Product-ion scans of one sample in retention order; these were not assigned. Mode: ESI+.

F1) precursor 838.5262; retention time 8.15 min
86.0960[10] 146.9795[13] 184.0725[100] 575.4976[20] 576.5070[14] 598.4915[9]
652.5995[11] 653.5997[8] 666.4765[7] 721.4777[22] 722.4835[8] 725.5605[16]
776.6058[6] 777.5878[17] 778.6089[8] 780.5493[92] 781.5487[40] 782.5588[18]
835.5905[7] 835.6650[29] 836.6531[8] 838.5179[9]

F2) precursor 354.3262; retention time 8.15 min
82.0616[6] 86.0956[26] 87.0975[6] 93.0672[7] 98.9843[7] 113.0793[6]
124.9985[38] 166.0634[6] 184.0718[100] 185.0783[6] 264.2659[75] 265.2713[5]

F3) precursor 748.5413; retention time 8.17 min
81.0680[9] 86.0971[10] 95.0859[9] 146.9818[9] 184.0710[45] 279.2705[10]
361.2708[24] 364.2617[19] 385.2733[100] 386.2766[28] 478.3288[10] 479.3360[9]
542.4893[14] 597.4818[12] 603.5341[31] 604.5402[66] 605.5397[12] 607.5115[10]
666.4798[17] 694.5156[11] 721.4810[13] 725.5566[10]

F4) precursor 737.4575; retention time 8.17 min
103.0751[4] 124.9970[3] 133.0857[5] 145.1229[3] 184.0733[100] 185.0744[15]
186.0740[3] 313.2715[4] 542.4988[5] 599.5109[9] 666.4805[7] 725.5638[11]
737.4529[16]

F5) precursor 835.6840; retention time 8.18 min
146.9838[7] 184.0744[100] 185.0767[8] 478.3312[8] 575.4962[6] 576.2623[7]
576.5090[7] 597.4846[17] 648.5037[19] 652.6178[11] 721.4890[23] 725.5518[8]
772.4945[18] 773.4876[8] 776.5992[12] 780.5466[43] 781.5596[14] 782.5620[7]
796.5139[6] 831.5707[28] 832.5723[11] 833.6039[7]

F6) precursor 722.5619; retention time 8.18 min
86.0959[7] 184.0728[18] 542.4879[18] 543.4914[4] 666.4838[100] 667.4936[23]
668.4966[5] 720.4708[5] 720.5794[3] 722.5574[6]

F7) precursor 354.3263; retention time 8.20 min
62.0100[4] 79.0490[4] 86.0949[18] 98.9826[3] 108.0806[4] 124.9987[46]
125.0516[4] 166.0592[3] 184.0721[100] 185.0758[11] 236.2375[8] 264.2683[68]
265.2718[18]

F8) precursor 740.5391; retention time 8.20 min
86.0958[4] 123.1148[4] 124.9997[4] 146.9805[4] 163.1469[6] 184.0728[100]
185.0806[8] 235.1612[4] 263.2316[4] 313.2753[8] 542.4918[10] 543.4868[7]
597.4877[5] 599.4994[20] 600.5137[6] 603.5335[74] 604.5436[14] 666.4794[14]
667.4832[6] 703.5732[4] 725.5570[26] 726.5518[5]

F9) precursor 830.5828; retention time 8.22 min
86.0967[7] 124.9987[4] 146.9823[29] 184.0723[100] 185.0791[11] 478.3293[5]
502.3272[8] 576.2517[4] 625.5256[11] 626.5148[8] 644.5485[4] 647.4989[48]
648.5015[30] 649.4832[4] 649.5136[4] 725.5623[10] 771.4915[59] 772.4949[24]
773.4932[4] 780.5604[4] 794.8224[4] 827.5524[6]

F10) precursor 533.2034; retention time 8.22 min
86.0975[7] 141.0021[5] 161.0960[52] 162.0955[6] 175.1106[15] 176.1130[7]
184.0710[6] 231.1738[100] 232.1786[13] 264.2641[5] 270.0559[5] 339.2491[23]
340.2575[7] 362.2566[13] 382.1835[59] 383.1837[14]

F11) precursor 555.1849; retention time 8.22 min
361.2238[6] 404.1660[100] 405.1701[23] 406.1737[6] 407.1661[5]

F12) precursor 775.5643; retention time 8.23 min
86.0963[6] 97.0676[3] 146.9809[50] 184.0727[100] 185.0747[3] 385.2746[14]
386.2776[6] 390.2719[5] 465.2347[4] 502.3261[5] 575.5025[11] 576.5135[3]
597.4818[50] 598.4924[9] 647.4996[4] 666.4895[5] 721.4776[52] 722.4819[11]

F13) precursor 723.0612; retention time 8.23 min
86.0971[6] 146.9798[6] 184.0730[18] 520.5049[4] 542.4902[17] 543.4953[3]
666.4829[100] 667.4844[37] 668.4866[6]

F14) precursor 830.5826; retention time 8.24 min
59.0494[3] 86.0949[7] 89.0604[4] 133.0913[5] 146.9811[20] 179.1157[4]
184.0724[100] 185.0787[10] 502.3210[6] 575.4971[9] 576.2491[3] 625.5259[4]
645.4869[6] 647.4984[48] 648.4995[21] 649.5040[3] 652.6097[4] 771.4926[60]
772.4998[23] 773.5048[13] 776.6030[5] 780.5574[5]

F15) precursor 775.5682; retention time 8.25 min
79.0537[3] 83.0854[4] 86.0958[11] 146.9808[51] 184.0729[100] 185.0734[3]
385.2711[32] 386.2813[9] 390.2837[7] 465.2361[5] 502.3268[4] 542.4971[5]
575.5076[23] 576.5027[10] 597.4854[58] 598.4867[8] 637.5441[4] 647.5048[3]
666.4761[4] 721.4771[69] 722.4727[10] 726.5656[4]

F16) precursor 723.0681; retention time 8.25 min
86.0972[3] 184.0736[8] 542.4909[18] 543.5046[4] 666.4822[100] 667.4853[24]
668.4893[5]

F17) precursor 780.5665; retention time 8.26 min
86.0956[4] 146.9809[18] 184.0728[100] 185.0748[6] 575.5040[7] 597.4848[21]
598.4890[8] 721.4776[19] 722.4825[9] 725.5533[3]

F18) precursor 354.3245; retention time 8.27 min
71.0713[3] 75.0252[4] 79.0527[4] 81.0687[4] 82.0646[10] 86.0959[24]
96.0790[7] 98.9856[9] 104.1065[3] 115.0552[4] 124.9985[56] 166.0637[3]
184.0723[100] 185.0754[8] 236.2346[8] 264.2686[46] 265.2704[15] 266.2734[4]

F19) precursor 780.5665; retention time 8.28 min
86.0958[4] 146.9807[19] 184.0725[100] 185.0766[4] 575.5013[7] 597.4847[18]
598.4901[7] 721.4778[17] 722.4789[6]

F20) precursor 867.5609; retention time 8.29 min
184.0726[100] 185.0749[33] 725.5530[100] 727.5764[29] 780.5709[64] 781.5596[49]
787.5200[33] 806.5815[65] 808.5690[49] 864.5215[30]

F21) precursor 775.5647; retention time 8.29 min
86.0969[9] 146.9815[44] 184.0726[100] 185.0729[6] 186.0781[3] 385.2725[18]
386.2726[7] 390.2772[4] 465.2390[7] 502.3343[5] 575.5015[25] 597.4852[69]
598.4815[6] 666.4846[4] 667.4813[3] 721.4744[46] 722.4820[7] 771.4985[4]
773.6354[4]

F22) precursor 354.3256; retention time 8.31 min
71.0743[8] 77.0044[6] 82.0652[6] 86.0947[11] 95.0878[7] 98.9831[11]
109.1005[7] 111.0784[5] 124.9990[58] 166.0579[5] 184.0724[100] 236.2315[9]
256.2639[7] 264.2691[57] 265.2737[16]

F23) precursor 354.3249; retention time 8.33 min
82.0641[12] 86.0947[16] 94.0685[4] 96.0790[5] 98.9838[7] 124.9985[22]
126.0053[4] 145.1015[6] 184.0721[100] 264.2681[49] 265.2720[8]

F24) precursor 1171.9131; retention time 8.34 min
104.1050[6] 184.0712[9] 666.4961[10] 725.4775[6] 725.5565[100] 726.5675[34]
727.5622[8] 758.5636[8] 760.5981[7] 780.5452[15] 781.5566[21] 782.5511[11]
806.5605[9] 808.5723[5] 830.5766[11] 831.5762[7]

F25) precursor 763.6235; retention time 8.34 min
184.0722[100] 185.0759[22] 186.0757[7] 625.5179[4] 759.5709[38] 760.5757[62]
761.5840[14]

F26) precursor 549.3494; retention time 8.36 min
86.0984[24] 205.0863[27] 295.1908[50] 313.2064[100] 331.2110[55] 341.1791[81]
342.1807[48] 359.1868[27] 506.3637[61] 547.3819[24]

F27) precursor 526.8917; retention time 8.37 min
137.0959[7] 184.0722[9] 319.1915[36] 320.1967[11] 337.2039[50] 338.2068[11]
355.2099[5] 362.2630[7] 370.2417[5] 379.2535[6] 398.7645[21] 399.2615[23]
478.3269[100] 479.3333[20] 491.3054[8] 524.3898[10] 525.2362[7] 525.3228[6]

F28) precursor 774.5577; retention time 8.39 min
86.0957[6] 89.0592[5] 125.0020[4] 146.9821[32] 164.0069[3] 184.0718[100]
185.0771[12] 213.1085[4] 385.2708[50] 386.2778[18] 387.2809[5] 390.2740[7]
391.2755[3] 502.3448[3] 575.5054[26] 597.4836[35] 611.5492[4] 633.5297[6]
637.5385[3] 721.4799[42] 722.4790[3] 725.5526[3]

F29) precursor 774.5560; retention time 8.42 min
86.0982[6] 121.0994[4] 146.9806[14] 164.0074[6] 184.0729[100] 185.0765[5]
385.2712[52] 386.2774[6] 390.2788[9] 502.3318[4] 575.5037[7] 597.4863[14]
633.5338[4] 721.4781[20] 771.4720[3]

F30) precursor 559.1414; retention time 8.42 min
281.1696[95] 362.2589[100] 478.3338[97]

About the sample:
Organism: Homo sapiens
Mass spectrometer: maXis
Preparation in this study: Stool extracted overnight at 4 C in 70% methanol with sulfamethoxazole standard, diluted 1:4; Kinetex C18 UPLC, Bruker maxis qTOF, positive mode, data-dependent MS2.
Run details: material: blood serum; clinical group: inflammatory bowel disease
Dataset: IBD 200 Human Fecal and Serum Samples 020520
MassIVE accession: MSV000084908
